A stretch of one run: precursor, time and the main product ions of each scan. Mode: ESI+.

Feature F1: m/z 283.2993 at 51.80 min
strong (>30%): 88.1100 142.0780
medium (5-30%): 54.9071

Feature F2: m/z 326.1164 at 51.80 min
strong (>30%): 241.9980
medium (5-30%): 57.0180 59.0320 70.9471 85.0250 88.0330 89.0211 94.9830 120.9340 284.0571

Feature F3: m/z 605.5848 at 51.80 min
strong (>30%): 299.2510 346.2960 570.6760
medium (5-30%): 71.0070 83.0210 85.0220 95.0400 97.0470 135.0001 265.1910

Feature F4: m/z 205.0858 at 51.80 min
strong (>30%): 88.1070 96.9881 115.1260 133.0400 135.9371 146.1840 150.0830 159.9640 187.9980 191.1821

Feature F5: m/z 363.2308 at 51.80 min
strong (>30%): 102.0920
medium (5-30%): 57.0170 149.0370

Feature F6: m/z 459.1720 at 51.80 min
strong (>30%): 91.0480 148.9400 166.9380 168.0930 221.1260 224.9600 226.0250 239.0120 240.0820 300.0120

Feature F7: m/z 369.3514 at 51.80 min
strong (>30%): 91.0581 101.0820 129.0491 147.0000
medium (5-30%): 71.0721 72.9711 111.0480 284.9791 302.9230 355.1071

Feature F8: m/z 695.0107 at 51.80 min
strong (>30%): 221.0930 225.0460 239.1281 295.0260 299.0410 369.0981 555.9280
medium (5-30%): 149.0381 167.0440 295.3590

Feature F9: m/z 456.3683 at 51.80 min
strong (>30%): 102.0930
medium (5-30%): 74.0441 88.1250 356.6700
weak (<5%): 413.1890

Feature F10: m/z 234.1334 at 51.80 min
strong (>30%): 57.0710 179.0941
medium (5-30%): 95.0711 101.0021 123.0740
weak (<5%): 118.1411

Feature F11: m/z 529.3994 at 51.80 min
strong (>30%): 102.1311
medium (5-30%): 104.1041 184.0730 511.4791

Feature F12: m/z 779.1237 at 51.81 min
strong (>30%): 172.8680 431.2590 471.1400 507.9081 516.8810 544.6970 549.8240 566.8160 581.9750 718.9010

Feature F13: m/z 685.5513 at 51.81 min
strong (>30%): 358.9991 359.9760 430.1690 570.5570
medium (5-30%): 72.9940 91.0950 225.0240 238.9661 355.0561 356.0001

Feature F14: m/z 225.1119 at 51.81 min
strong (>30%): 107.0420 120.0820
medium (5-30%): 54.9300 55.9850 79.0010 80.9871 90.9930 104.9480 153.0741 183.0450

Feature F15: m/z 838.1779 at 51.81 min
strong (>30%): 102.1420 553.0170
medium (5-30%): 184.1030 443.6670 468.7031 510.6680 510.9760 525.9310 584.7971 585.1210

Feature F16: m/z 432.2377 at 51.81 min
strong (>30%): 119.0570 135.0790
medium (5-30%): 68.9440 99.0090 133.0771 146.8841 360.0030 361.9890
weak (<5%): 74.1071 179.9100

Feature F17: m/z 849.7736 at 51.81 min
strong (>30%): 184.1560 550.3810 552.3511 575.5380 576.5840 577.6431
medium (5-30%): 549.5750 550.7870 578.5610 604.4560

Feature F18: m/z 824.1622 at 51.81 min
strong (>30%): 88.1210 102.1311 553.0010 584.7961 718.5210
medium (5-30%): 376.0211 468.8581 498.6811 525.9610 558.0770

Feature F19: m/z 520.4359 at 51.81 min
strong (>30%): 102.1420
medium (5-30%): 104.1400 184.0330 299.9391 520.4370

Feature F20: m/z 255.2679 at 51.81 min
strong (>30%): 55.0420 56.9061 68.9940 71.0001 80.9581 96.9581 109.1301 172.9371 195.1230
medium (5-30%): 111.0901

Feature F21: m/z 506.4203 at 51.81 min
strong (>30%): 73.8810 83.9990 89.0890 122.0811 164.9240 185.2100 217.2600 368.2020 428.2620 460.4100

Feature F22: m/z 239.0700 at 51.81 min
strong (>30%): 44.9281 73.0450 89.0171 91.0161 102.1100 221.1001
medium (5-30%): 56.9100 95.0720 104.9440 162.9960

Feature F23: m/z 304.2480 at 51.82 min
strong (>30%): 69.0120 111.1530
medium (5-30%): 99.0261 113.1040 199.1410
weak (<5%): 88.0230

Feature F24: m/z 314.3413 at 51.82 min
strong (>30%): 91.0370 148.9700 149.9680 225.0930
medium (5-30%): 57.0351 80.9970 226.0610

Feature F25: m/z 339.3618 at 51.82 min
strong (>30%): 56.9431 69.0020 70.9751 81.0761 83.1120 95.0581 111.0260 135.1320 304.3040 322.2401

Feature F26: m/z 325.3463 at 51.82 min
strong (>30%): 56.9380 82.9501 137.0071 223.0771
medium (5-30%): 68.9390 71.0051 85.0230 94.9500 111.0780 306.9600

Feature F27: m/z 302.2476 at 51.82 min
strong (>30%): 99.0061
medium (5-30%): 54.9420 57.0621 141.1200 213.1040

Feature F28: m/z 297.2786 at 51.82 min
strong (>30%): 224.9820 227.0000
medium (5-30%): 57.0711 70.9930 73.0460 81.0950 91.0480 225.9940 228.9640 282.9330

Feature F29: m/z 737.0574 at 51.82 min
strong (>30%): 102.0890
medium (5-30%): 74.0200 88.0960 103.1000 511.8540 526.9640 553.7941 554.1490 586.0580 720.1710

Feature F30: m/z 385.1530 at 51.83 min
strong (>30%): 223.0670 225.0160 226.0081 226.9790 241.0170
medium (5-30%): 73.0260 221.1950 301.0320 358.6560 358.9881

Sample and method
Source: Homo sapiens
Mass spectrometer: Orbitrap Eclipse
This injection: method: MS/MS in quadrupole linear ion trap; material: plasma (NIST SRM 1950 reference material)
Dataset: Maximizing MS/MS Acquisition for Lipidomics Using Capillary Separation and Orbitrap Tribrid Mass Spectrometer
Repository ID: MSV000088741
